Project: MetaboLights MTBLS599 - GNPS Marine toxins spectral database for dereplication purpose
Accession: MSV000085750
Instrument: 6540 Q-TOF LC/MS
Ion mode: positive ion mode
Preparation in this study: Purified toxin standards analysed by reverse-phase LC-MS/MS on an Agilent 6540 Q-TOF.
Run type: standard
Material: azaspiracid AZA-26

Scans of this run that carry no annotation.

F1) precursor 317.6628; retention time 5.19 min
above 60% of base peak: 89.059
25-60%: 62.929, 67.054, 70.064, 77.038, 91.053, 71.085, 73.028, 79.054, 69.069
5-25%: 81.069, 64.927, 87.043, 95.084, 71.048, 133.086, 88.075, 65.037, 105.068, 85.101, 83.084, 109.100

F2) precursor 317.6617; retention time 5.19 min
above 60% of base peak: 89.059, 62.928
25-60%: 77.038, 71.085, 70.065, 67.054, 81.069, 91.054, 87.043, 69.069, 95.085, 73.027, 71.049
5-25%: 64.927, 93.068, 88.075, 133.086, 79.054, 90.976, 83.084, 65.038, 109.101

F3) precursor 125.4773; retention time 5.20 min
above 60% of base peak: 89.059
25-60%: 62.928, 77.038, 67.054, 81.069, 70.065, 87.043, 71.085, 64.926
5-25%: 91.053, 69.069, 79.054, 71.048, 73.027, 83.084, 95.085, 88.075, 93.069, 109.100, 80.051, 105.069, 85.100

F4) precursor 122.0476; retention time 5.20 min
above 60% of base peak: 89.051
25-60%: 62.923, 67.047, 91.046, 70.059, 77.031, 71.079, 81.061, 69.063, 73.021, 79.047, 95.077, 71.042
5-25%: 87.035, 64.921, 60.039, 93.059, 88.067, 65.032, 90.967, 109.090, 105.059

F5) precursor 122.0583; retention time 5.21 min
above 60% of base peak: 89.059
25-60%: 70.065, 62.928, 77.038, 69.069, 81.069, 67.054, 79.054, 91.053, 87.043
5-25%: 71.085, 95.085, 73.028, 60.045, 71.048, 65.038, 93.068, 64.926, 73.064, 83.084, 105.070, 80.053

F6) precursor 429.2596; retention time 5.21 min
above 60% of base peak: 89.059
25-60%: 62.928, 67.054, 91.053, 77.037, 71.085
5-25%: 69.070, 87.043, 70.065, 81.069, 73.028, 79.053, 133.085, 60.044, 93.068, 95.084, 64.927, 71.048, 88.074, 105.069, 65.038, 107.085

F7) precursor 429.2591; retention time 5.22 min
above 60% of base peak: 89.059
25-60%: 62.929, 77.038, 67.054, 87.044, 70.065, 71.085, 69.069, 91.054
5-25%: 95.085, 79.054, 81.069, 64.927, 133.085, 93.068, 60.044, 85.101, 105.070, 71.049, 65.037, 97.063, 88.074

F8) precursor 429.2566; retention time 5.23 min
above 60% of base peak: 89.059
25-60%: 62.928, 67.054, 91.054, 70.065, 60.044, 71.085, 77.037, 87.043, 81.069
5-25%: 69.070, 95.085, 85.100, 93.069, 133.085, 79.053, 64.927, 73.028, 71.048, 88.075, 83.085, 109.099

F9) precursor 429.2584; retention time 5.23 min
above 60% of base peak: 89.059
25-60%: 62.928, 67.054, 77.038, 60.044, 71.085, 70.065, 69.069, 91.053, 87.043, 73.028, 71.048, 79.054
5-25%: 64.926, 133.085, 88.075, 95.085, 81.069, 105.068, 83.085, 93.069, 65.038

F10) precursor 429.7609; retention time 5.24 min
above 60% of base peak: 89.059
25-60%: 62.928, 60.044, 77.038, 70.065, 67.054, 71.085, 91.053, 87.043
5-25%: 69.069, 81.069, 64.927, 133.085, 95.085, 79.053, 83.085, 73.028, 85.100, 88.075, 93.069, 71.048, 97.065

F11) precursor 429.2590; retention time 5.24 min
above 60% of base peak: 89.059
25-60%: 62.928, 60.044, 67.054, 71.085, 91.054, 69.070, 81.069, 77.038, 70.064, 87.044, 79.054, 73.028
5-25%: 64.926, 133.086, 71.049, 90.975, 93.069, 83.085, 85.100, 65.038, 95.085

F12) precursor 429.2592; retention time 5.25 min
above 60% of base peak: 89.059
25-60%: 62.928, 60.044, 69.069, 67.054, 71.085, 70.065, 77.038
5-25%: 95.084, 79.053, 71.049, 81.069, 91.054, 133.085, 88.075, 85.101, 64.927, 87.043, 73.027, 83.085, 65.038, 105.069

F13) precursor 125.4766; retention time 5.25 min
above 60% of base peak: 89.059
25-60%: 67.053, 70.065, 60.044, 62.928, 71.085, 77.038, 73.028, 91.053, 81.069
5-25%: 85.100, 71.048, 87.043, 79.053, 95.085, 64.927, 69.069, 88.074, 93.069, 105.069, 90.975, 107.084

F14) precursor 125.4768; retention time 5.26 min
above 60% of base peak: 89.059
25-60%: 62.929, 60.044, 77.038, 91.053, 67.054, 71.085, 70.064, 87.044, 69.069, 79.053
5-25%: 64.927, 71.049, 95.084, 81.068, 105.070, 93.069, 88.075, 85.100, 73.028, 73.064, 107.084

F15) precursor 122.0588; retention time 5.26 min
above 60% of base peak: 89.059
25-60%: 62.929, 60.044, 77.038, 91.054
5-25%: 67.054, 87.044, 70.065, 71.085, 79.054, 73.028, 93.068, 95.085, 69.070, 88.075, 65.038, 81.069, 64.926, 85.100, 71.049, 105.069, 73.064

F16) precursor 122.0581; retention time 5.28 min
above 60% of base peak: 89.059
25-60%: 62.928, 91.054, 71.085, 70.064, 77.039, 60.044, 67.054, 81.070, 95.085
5-25%: 79.053, 93.068, 73.028, 64.927, 69.069, 88.076, 71.049, 85.101, 87.043, 65.038, 105.069, 107.085

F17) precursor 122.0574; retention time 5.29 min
above 60% of base peak: 89.059
25-60%: 62.928, 77.038, 71.085, 70.065, 69.069, 67.054
5-25%: 95.085, 91.054, 60.043, 79.054, 87.043, 81.069, 71.048, 65.038, 64.927, 88.074, 93.069, 109.099, 83.085, 73.028, 97.100

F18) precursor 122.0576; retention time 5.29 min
above 60% of base peak: 89.059
25-60%: 62.928, 77.038, 67.053, 70.065, 91.053, 60.044, 69.070, 81.069, 87.044, 79.054, 71.085, 65.038
5-25%: 71.049, 64.927, 93.068, 95.085, 105.068, 73.028, 83.085, 85.101, 107.084

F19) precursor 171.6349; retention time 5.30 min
above 60% of base peak: 89.051
25-60%: 62.922, 67.047, 71.078, 77.030, 70.058, 81.061, 91.045
5-25%: 69.062, 65.032, 71.042, 64.920, 95.075, 133.072, 87.035, 73.020, 60.037, 79.046, 88.066, 85.093, 93.059, 109.089

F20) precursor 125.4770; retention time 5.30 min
above 60% of base peak: 89.059
25-60%: 62.928, 71.085, 70.065, 67.054, 81.069, 77.038, 91.054
5-25%: 69.069, 65.038, 64.927, 87.044, 60.044, 71.048, 79.053, 95.085, 93.068, 85.100, 105.068, 73.027, 83.085, 73.064

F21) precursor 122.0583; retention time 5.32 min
above 60% of base peak: 89.059
25-60%: 62.929, 77.038, 67.053, 81.069, 71.085, 91.053, 70.065, 65.038
5-25%: 69.070, 79.054, 95.085, 60.044, 71.049, 73.028, 87.043, 64.926, 105.069, 88.074, 85.100, 107.085, 83.085

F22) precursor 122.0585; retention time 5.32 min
above 60% of base peak: 89.059
25-60%: 62.928, 65.038, 77.038, 70.064, 91.054, 67.053, 87.043, 71.085
5-25%: 81.070, 93.069, 79.053, 69.069, 107.084, 95.084, 73.027, 83.084, 60.044, 88.075, 64.926, 71.049, 80.054

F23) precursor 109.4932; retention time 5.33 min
above 60% of base peak: 89.051
25-60%: 62.923, 77.031, 65.032, 67.048, 70.059, 87.036, 81.061, 69.063, 79.047, 91.045, 73.021, 71.042, 71.078
5-25%: 88.067, 95.076, 64.921, 93.061, 60.038, 83.077, 85.092, 105.060

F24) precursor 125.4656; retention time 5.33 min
above 60% of base peak: 89.050
25-60%: 62.923, 77.030, 65.032, 91.044, 67.048, 69.063, 79.046, 71.078
5-25%: 71.042, 70.058, 95.075, 81.061, 60.039, 87.035, 88.067, 93.061, 64.921, 73.020, 119.073, 109.089, 121.088

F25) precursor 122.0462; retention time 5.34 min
above 60% of base peak: 89.050
25-60%: 62.922, 65.032, 67.047, 71.078, 77.031, 81.062, 70.058, 79.046, 91.045, 87.034
5-25%: 95.075, 64.920, 73.021, 71.041, 69.062, 88.066, 105.059, 93.059, 107.074, 83.077, 60.038

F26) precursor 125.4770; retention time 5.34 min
above 60% of base peak: 89.059
25-60%: 62.928, 67.053, 70.065, 65.038, 91.054, 77.038, 69.069, 95.085, 71.085, 71.048, 73.028
5-25%: 64.926, 87.044, 81.069, 79.054, 105.069, 93.069, 60.044, 88.075, 85.100, 109.100

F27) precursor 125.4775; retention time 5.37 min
above 60% of base peak: 89.059
25-60%: 62.928, 77.038, 70.065, 69.069, 71.085, 67.053, 81.069, 95.085, 91.053, 65.038, 79.053, 87.044, 71.049, 73.028
5-25%: 64.927, 93.069, 83.084, 105.069, 80.947, 119.084, 107.085

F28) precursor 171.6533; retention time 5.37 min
above 60% of base peak: 89.059, 67.054
25-60%: 62.928, 91.054, 77.038, 95.085, 69.069, 81.069, 79.054, 71.085, 70.065, 87.044, 64.926, 73.028, 71.049, 133.087, 65.038
5-25%: 93.069, 80.053, 107.084, 105.069, 60.045

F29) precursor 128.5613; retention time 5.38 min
above 60% of base peak: 89.059
25-60%: 67.054, 62.928, 77.038, 70.065, 91.054, 81.070, 79.054, 95.085, 65.038, 69.069, 93.070, 64.927
5-25%: 87.043, 88.074, 73.028, 71.085, 109.101, 105.069, 71.048, 123.079, 83.085

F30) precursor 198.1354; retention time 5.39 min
above 60% of base peak: 89.059, 67.054, 81.069
25-60%: 62.929, 69.069, 91.053, 77.037, 79.054, 95.085, 70.065, 71.085, 65.038
5-25%: 93.068, 83.084, 71.048, 87.043, 109.100, 133.085, 64.927, 73.028, 88.074, 107.084

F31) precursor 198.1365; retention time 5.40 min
above 60% of base peak: 67.054, 89.059
25-60%: 79.054, 62.928, 81.069, 69.069, 77.038, 70.065, 91.054, 95.085, 71.049, 71.085
5-25%: 87.043, 65.038, 88.075, 93.069, 64.926, 73.028, 83.085, 105.069, 109.099, 133.085

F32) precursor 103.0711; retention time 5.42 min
above 60% of base peak: 89.059, 67.053
25-60%: 62.929, 81.069, 77.038, 91.053, 70.064, 79.054, 69.070, 95.085, 87.043, 71.048
5-25%: 73.028, 71.085, 93.069, 64.926, 65.038, 88.075, 83.085, 60.080, 80.947, 80.050

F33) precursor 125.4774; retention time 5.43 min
above 60% of base peak: 89.059, 67.053, 62.928
25-60%: 79.053, 81.069, 77.038, 69.069, 70.065, 91.054, 95.084, 64.927
5-25%: 65.038, 109.101, 73.028, 71.048, 93.069, 71.084, 87.043, 88.075, 83.085, 107.085, 90.974

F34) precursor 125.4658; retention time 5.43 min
above 60% of base peak: 89.051
25-60%: 62.923, 67.048, 77.031, 70.058, 81.062, 69.063, 79.046, 91.046, 71.079, 95.076
5-25%: 87.035, 64.921, 71.042, 73.021, 93.060, 88.067, 105.060, 109.091, 83.077, 80.045, 107.075

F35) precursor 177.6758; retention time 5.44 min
above 60% of base peak: 89.059
25-60%: 62.929, 67.054, 69.070, 77.038, 91.053, 79.054, 70.065, 81.069, 87.043, 73.029, 71.085, 71.049, 64.927
5-25%: 60.043, 95.085, 93.069, 83.085, 88.075, 133.085, 105.069, 65.038

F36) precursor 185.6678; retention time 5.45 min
above 60% of base peak: 89.059
25-60%: 62.928, 77.038, 91.053, 70.065, 79.053, 67.053, 81.069, 87.044, 69.069, 71.085, 73.028, 71.049
5-25%: 64.927, 95.085, 133.085, 93.069, 90.975, 123.080, 105.069, 83.084, 65.038

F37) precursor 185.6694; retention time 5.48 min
above 60% of base peak: 89.059
25-60%: 67.054, 62.929, 79.054, 81.069, 77.038, 71.048, 69.069, 87.043, 91.054, 73.028, 95.085, 64.927, 70.064, 71.085
5-25%: 65.038, 133.084, 93.069, 109.100, 88.074, 83.085, 105.068

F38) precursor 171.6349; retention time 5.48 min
above 60% of base peak: 89.051, 62.922
25-60%: 70.058, 77.030, 81.061, 67.047, 69.062, 95.075, 91.045, 79.045, 87.035
5-25%: 64.920, 71.078, 71.042, 88.066, 133.072, 73.020, 93.059, 65.031, 83.077, 109.089, 85.092

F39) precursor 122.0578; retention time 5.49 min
above 60% of base peak: 89.059, 62.928
25-60%: 91.053, 67.054, 69.069, 77.037, 70.064, 95.085, 71.085, 81.070, 71.048, 87.044
5-25%: 93.069, 105.068, 64.927, 73.028, 83.085, 88.075, 79.053, 109.101, 65.038, 107.084

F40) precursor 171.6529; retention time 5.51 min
above 60% of base peak: 89.059, 62.929
25-60%: 67.053, 81.069, 91.053, 77.038, 69.069, 87.044, 70.065, 133.085
5-25%: 73.027, 64.926, 71.049, 79.054, 71.085, 95.085, 88.075, 105.069, 65.038, 83.085, 93.069, 97.064

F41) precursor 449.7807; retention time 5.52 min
above 60% of base peak: 89.059
25-60%: 62.928, 81.069, 67.054, 70.065, 77.038, 71.085, 91.053, 69.069, 95.085, 79.054, 64.927, 87.043
5-25%: 73.028, 71.049, 93.069, 123.080, 83.084, 88.075, 65.038, 105.068, 107.084

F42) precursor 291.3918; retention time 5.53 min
above 60% of base peak: 89.059
25-60%: 62.928, 77.038, 71.085, 67.054, 70.064, 91.053, 69.069, 81.069, 79.054, 95.084, 87.044
5-25%: 71.049, 73.028, 64.927, 133.086, 83.085, 93.069, 109.100, 65.038, 85.100, 105.070

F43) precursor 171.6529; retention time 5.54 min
above 60% of base peak: 89.059
25-60%: 62.928, 77.038, 70.065, 67.054, 71.085, 87.043, 91.053, 95.084, 69.069, 133.085, 81.069
5-25%: 71.049, 73.028, 83.084, 64.927, 79.054, 107.084, 105.069, 109.100, 90.976, 65.038

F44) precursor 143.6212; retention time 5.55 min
above 60% of base peak: 89.059
25-60%: 62.928, 70.064, 77.038, 67.054, 91.054, 81.069, 87.043, 95.085, 71.085, 79.054, 73.027, 83.086, 69.069
5-25%: 93.068, 133.086, 64.927, 71.048, 88.075, 105.068, 97.064, 90.976

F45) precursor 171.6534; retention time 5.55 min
above 60% of base peak: 89.059
25-60%: 62.928, 67.054, 77.038, 91.053, 70.064, 95.085, 69.069, 87.043
5-25%: 71.085, 71.048, 79.054, 81.069, 73.028, 109.101, 133.085, 65.038, 93.069, 64.927, 105.068, 83.084, 88.075

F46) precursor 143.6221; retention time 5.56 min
above 60% of base peak: 89.059
25-60%: 62.928, 70.065, 71.085, 77.038, 69.069, 87.043, 67.053, 79.054, 81.069, 91.053, 95.085, 71.049
5-25%: 133.086, 93.069, 64.926, 107.084, 83.085, 88.076, 65.037, 105.069, 73.028

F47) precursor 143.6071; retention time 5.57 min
above 60% of base peak: 89.050
25-60%: 62.922, 71.078, 77.031, 67.047, 70.058, 91.045, 79.046, 69.062, 81.061, 71.041, 87.035, 95.076, 73.021, 64.920
5-25%: 133.074, 105.058, 85.091, 65.032, 93.059, 88.066, 83.076

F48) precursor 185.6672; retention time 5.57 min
above 60% of base peak: 89.059
25-60%: 62.928, 70.064, 67.054, 77.038, 91.053, 71.085, 81.069, 69.069, 64.926, 87.044, 79.053
5-25%: 71.048, 73.028, 95.084, 133.086, 65.038, 93.069, 88.075, 105.068, 90.976, 109.099

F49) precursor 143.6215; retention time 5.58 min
above 60% of base peak: 89.059
25-60%: 62.928, 91.054, 67.054, 77.038, 70.064, 71.085, 69.069, 95.084, 81.069, 71.049, 64.926, 73.028, 87.043
5-25%: 79.054, 93.069, 83.085, 88.075, 105.069, 85.100, 107.084, 133.084

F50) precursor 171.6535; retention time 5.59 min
above 60% of base peak: 89.059
25-60%: 62.928, 77.038, 67.054, 69.070, 91.053, 87.044, 70.065, 81.069, 71.085, 95.085, 133.086
5-25%: 71.049, 64.926, 73.028, 79.053, 93.069, 107.085, 109.101, 88.075, 85.100, 123.078

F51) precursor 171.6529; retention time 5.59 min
above 60% of base peak: 89.059, 62.928
25-60%: 67.053, 81.069, 95.084, 71.049, 77.038, 91.053, 69.069, 71.085
5-25%: 87.044, 73.028, 70.065, 133.086, 79.053, 93.069, 83.084, 64.926, 88.075, 105.068, 109.100, 60.044

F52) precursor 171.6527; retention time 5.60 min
above 60% of base peak: 89.059
25-60%: 62.928, 77.038, 67.054, 71.084, 91.054, 69.069, 70.065, 81.069, 87.043, 64.926, 79.054, 95.085
5-25%: 71.049, 133.085, 88.074, 73.028, 65.038, 107.084, 83.085, 93.069, 105.069

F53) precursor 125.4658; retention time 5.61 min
above 60% of base peak: 89.051, 62.923
25-60%: 77.031, 70.059, 67.047, 81.061, 91.045, 71.079, 95.076, 73.021
5-25%: 69.062, 79.046, 71.041, 64.920, 87.035, 83.077, 93.061, 109.090, 85.093, 88.067, 105.059, 123.069

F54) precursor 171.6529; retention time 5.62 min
above 60% of base peak: 89.059
25-60%: 62.929, 77.038, 81.069, 67.054, 71.085, 69.069, 70.064, 91.054, 64.926, 79.054, 87.044, 133.085, 95.085
5-25%: 73.027, 71.048, 65.038, 83.085, 60.044, 105.069, 93.068, 121.100

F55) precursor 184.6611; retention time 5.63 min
above 60% of base peak: 89.059
25-60%: 62.929, 77.038, 91.053, 70.064, 67.053, 69.069, 71.084, 81.069, 79.054, 73.028
5-25%: 95.084, 64.926, 133.085, 93.070, 71.048, 87.044, 65.039, 109.101, 90.975, 85.100, 119.083

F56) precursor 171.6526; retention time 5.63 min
above 60% of base peak: 89.059
25-60%: 91.054, 62.928, 77.038, 67.053, 71.085, 69.069, 71.049, 81.069, 87.043, 70.065, 73.027
5-25%: 95.085, 64.926, 105.069, 79.053, 93.068, 133.085, 88.075, 97.100, 60.044, 121.100

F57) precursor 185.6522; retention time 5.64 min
above 60% of base peak: 89.050
25-60%: 62.922, 67.047, 77.031, 91.045, 69.063, 70.057, 71.078, 81.061, 87.034, 71.042, 79.046, 88.066, 95.075
5-25%: 73.020, 83.076, 105.059, 85.092, 64.920, 107.074, 133.072, 93.060

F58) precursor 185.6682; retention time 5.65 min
above 60% of base peak: 89.059
25-60%: 62.928, 67.054, 71.085, 70.065, 77.038, 69.069, 79.054, 91.054, 71.049
5-25%: 87.043, 81.069, 95.084, 133.085, 83.085, 73.027, 64.927, 109.101, 105.069, 93.069, 97.065, 88.075

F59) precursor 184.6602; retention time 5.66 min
above 60% of base peak: 89.059
25-60%: 62.928, 70.065, 69.069, 71.085, 67.054, 77.037, 81.069, 87.043, 79.053, 95.085, 88.075, 91.054, 93.070, 73.028
5-25%: 83.085, 71.049, 64.926, 123.080, 133.084, 105.069, 121.100

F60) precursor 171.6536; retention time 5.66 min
above 60% of base peak: 89.059
25-60%: 62.929, 70.065, 71.085, 69.069, 91.054, 67.054, 77.038, 87.044
5-25%: 81.069, 133.085, 64.926, 79.054, 109.099, 71.048, 95.085, 73.028, 85.100, 105.068, 88.075, 65.037, 83.085

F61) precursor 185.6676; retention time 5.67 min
above 60% of base peak: 89.059
25-60%: 70.065, 62.929, 67.054, 77.038, 91.054, 69.070, 71.085, 81.069, 71.049, 95.084, 87.043
5-25%: 79.054, 133.086, 93.069, 109.100, 105.068, 64.927, 83.084, 85.100, 90.976, 88.075

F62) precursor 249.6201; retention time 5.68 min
above 60% of base peak: 89.059
25-60%: 62.928, 91.053, 77.038, 67.053, 70.064, 81.069, 79.053, 73.028, 71.085, 69.069, 87.044, 95.084, 71.049
5-25%: 88.075, 93.070, 133.085, 64.926, 109.100, 65.038, 105.069, 80.052

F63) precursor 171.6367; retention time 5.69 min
above 60% of base peak: 89.050
25-60%: 91.045, 62.922, 67.047, 77.031, 70.058, 69.063, 81.062, 71.042, 71.078, 79.045, 95.076
5-25%: 64.920, 88.066, 87.036, 73.021, 133.072, 93.060, 109.091, 83.077, 85.092, 60.038
